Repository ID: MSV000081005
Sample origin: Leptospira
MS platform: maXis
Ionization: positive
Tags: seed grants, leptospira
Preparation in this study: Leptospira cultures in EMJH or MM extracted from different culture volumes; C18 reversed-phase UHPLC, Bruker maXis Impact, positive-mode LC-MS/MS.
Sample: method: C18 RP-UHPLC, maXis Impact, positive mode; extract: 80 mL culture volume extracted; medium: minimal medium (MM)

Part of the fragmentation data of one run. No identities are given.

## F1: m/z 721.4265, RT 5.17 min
87.043 218
89.058 729
102.066 164
113.060 90
124.079 131
131.068 77
133.084 999
134.089 59
146.092 68
155.098 129
175.094 61
177.110 374
221.137 111
265.160 61

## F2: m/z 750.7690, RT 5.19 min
87.042 225
89.058 609
102.066 135
113.057 75
124.078 158
131.069 93
133.084 999
134.088 99
137.059 80
144.075 83
146.091 115
155.097 140
177.110 489
221.135 157

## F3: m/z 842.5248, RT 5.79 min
89.058 244
120.080 62
129.102 83
133.085 491
136.074 77
171.136 158
177.111 211
243.120 63
279.231 178
287.145 56
323.255 999
324.259 184
437.231 58
463.245 56

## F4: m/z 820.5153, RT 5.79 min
89.058 313
131.070 140
133.085 615
136.074 98
171.136 167
177.111 340
279.230 404
280.234 90
287.145 124
321.239 86
323.255 999
324.257 302
375.200 93
419.219 88

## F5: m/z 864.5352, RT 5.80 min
86.096 73
89.059 291
120.080 69
129.100 82
133.085 581
171.137 137
177.111 282
239.149 72
279.229 259
283.170 93
319.218 62
323.254 999
324.258 273
375.201 72

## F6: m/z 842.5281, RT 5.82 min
87.042 68
89.059 294
120.080 77
133.084 474
136.073 78
155.070 77
171.137 70
177.112 226
261.219 62
279.230 260
305.243 61
321.236 64
323.254 999
324.259 254

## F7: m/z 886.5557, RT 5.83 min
87.044 87
89.059 196
120.081 80
133.084 508
177.110 189
243.124 66
279.230 225
283.175 72
321.238 84
323.255 999
324.259 221
331.175 60
419.222 70
507.273 55

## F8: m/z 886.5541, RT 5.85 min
87.043 86
89.058 184
120.080 78
129.100 76
133.085 502
136.075 73
177.111 359
221.136 78
239.150 77
243.118 64
279.230 205
321.238 131
323.255 999
324.261 247

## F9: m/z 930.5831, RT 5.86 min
86.095 111
89.059 282
129.100 68
133.085 525
138.054 92
155.069 76
177.110 270
204.084 69
265.167 72
279.229 221
283.172 66
321.241 137
323.254 999
324.257 169

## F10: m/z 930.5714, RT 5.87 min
86.095 111
89.059 431
129.098 107
133.084 928
136.074 117
177.112 413
221.138 120
279.228 189
283.173 134
321.242 243
323.254 999
324.258 234
327.197 144
419.225 144

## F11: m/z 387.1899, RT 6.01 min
147.119 48
175.014 999
176.019 50
227.046 135
231.077 81
275.065 97
331.129 471
387.193 51

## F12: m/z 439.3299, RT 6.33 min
67.054 30
81.070 71
95.085 101
107.084 25
109.101 50
121.100 25
123.116 30
137.132 39
149.132 21
159.117 22
161.107 999
162.110 107
173.132 32
279.231 95

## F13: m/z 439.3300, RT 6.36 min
81.069 93
95.084 101
107.085 31
109.101 47
121.102 22
123.118 26
135.116 32
137.132 37
149.132 22
151.148 30
161.107 999
162.110 126
279.229 75
437.195 52

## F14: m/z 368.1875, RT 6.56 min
159.981 48
173.996 54
174.991 40
189.008 43
303.106 48
305.123 55
307.136 286
308.149 47
309.151 308
310.153 57
325.145 341
326.160 68
327.163 999
328.164 143

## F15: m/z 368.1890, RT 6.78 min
173.998 59
245.050 177
255.077 53
305.121 119
307.135 208
308.147 53
309.152 343
310.152 59
323.125 54
325.148 211
326.159 94
327.163 999
328.165 192
329.167 58

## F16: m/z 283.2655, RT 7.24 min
107.087 53
180.082 999
181.090 120
190.875 158
200.870 53
206.889 52
208.884 343
209.885 52
213.890 50
218.870 86
224.887 53
226.896 204
231.901 146
236.878 106

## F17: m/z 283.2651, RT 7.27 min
95.087 43
113.963 38
131.976 45
180.082 999
181.090 100
190.874 161
200.870 54
208.886 257
213.893 41
218.870 46
226.895 185
231.902 97
236.881 114
271.129 39

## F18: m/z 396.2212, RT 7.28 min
199.006 62
199.033 47
256.885 98
311.137 44
327.159 54
335.170 227
336.176 92
337.185 261
338.184 55
351.166 50
353.180 230
354.194 75
355.195 999
356.196 204

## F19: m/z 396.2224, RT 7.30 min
297.115 72
299.131 56
331.136 60
334.156 58
335.170 387
336.170 118
337.185 343
338.189 99
343.159 63
351.166 55
353.177 348
354.196 73
355.196 999
356.197 177

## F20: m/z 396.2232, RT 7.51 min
151.020 85
179.052 67
245.051 95
256.886 73
333.155 120
335.170 365
336.175 76
337.185 355
338.191 64
353.184 229
355.196 999
356.197 234
371.192 261
372.197 66

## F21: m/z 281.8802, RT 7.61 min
113.964 113
190.875 466
200.871 198
206.889 180
208.886 999
209.891 122
213.893 138
218.873 159
226.896 535
227.895 102
228.868 133
231.902 319
236.881 458
249.913 95

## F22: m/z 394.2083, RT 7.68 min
179.055 81
223.078 86
229.056 101
245.048 150
270.129 79
271.067 94
351.168 236
353.182 402
369.181 421
370.201 98
371.193 999
372.198 140
373.204 87
389.206 155

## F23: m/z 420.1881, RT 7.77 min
155.017 137
179.056 168
193.070 245
303.150 120
305.162 942
306.163 239
323.173 406
324.170 115
335.172 134
351.168 119
369.177 182
379.164 368
397.172 999
398.175 258

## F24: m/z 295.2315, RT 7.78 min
93.070 138
95.087 176
107.086 131
109.066 163
109.103 110
121.103 191
123.083 252
135.119 195
137.099 115
139.114 287
151.114 999
265.183 156
277.221 477
295.231 818

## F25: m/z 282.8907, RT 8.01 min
113.965 98
190.876 502
192.892 99
200.873 121
208.888 999
209.889 99
210.904 110
213.894 142
218.873 235
224.904 96
226.898 574
231.903 413
236.882 385
254.894 105

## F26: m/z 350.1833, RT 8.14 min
151.022 99
174.993 129
189.010 160
283.102 142
305.126 149
307.141 664
308.143 95
309.156 657
310.160 106
323.140 113
325.152 596
326.155 118
327.166 999
328.170 149

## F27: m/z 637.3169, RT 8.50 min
147.121 101
239.053 113
309.291 65
337.031 309
338.036 45
393.093 403
394.097 76
469.123 73
525.191 379
526.196 75
581.253 999
582.255 376
583.261 99
637.319 402

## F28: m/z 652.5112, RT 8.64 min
133.089 31
177.119 23
309.286 999
310.166 40
310.291 223
311.173 76
312.178 27
329.185 109
330.189 31
347.196 214
348.201 42
349.197 31
365.205 47
635.479 25

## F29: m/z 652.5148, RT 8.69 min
89.062 38
133.090 35
177.118 21
309.286 999
310.290 226
311.293 34

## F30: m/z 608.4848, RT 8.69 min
133.090 36
309.287 999
310.290 273
311.295 27
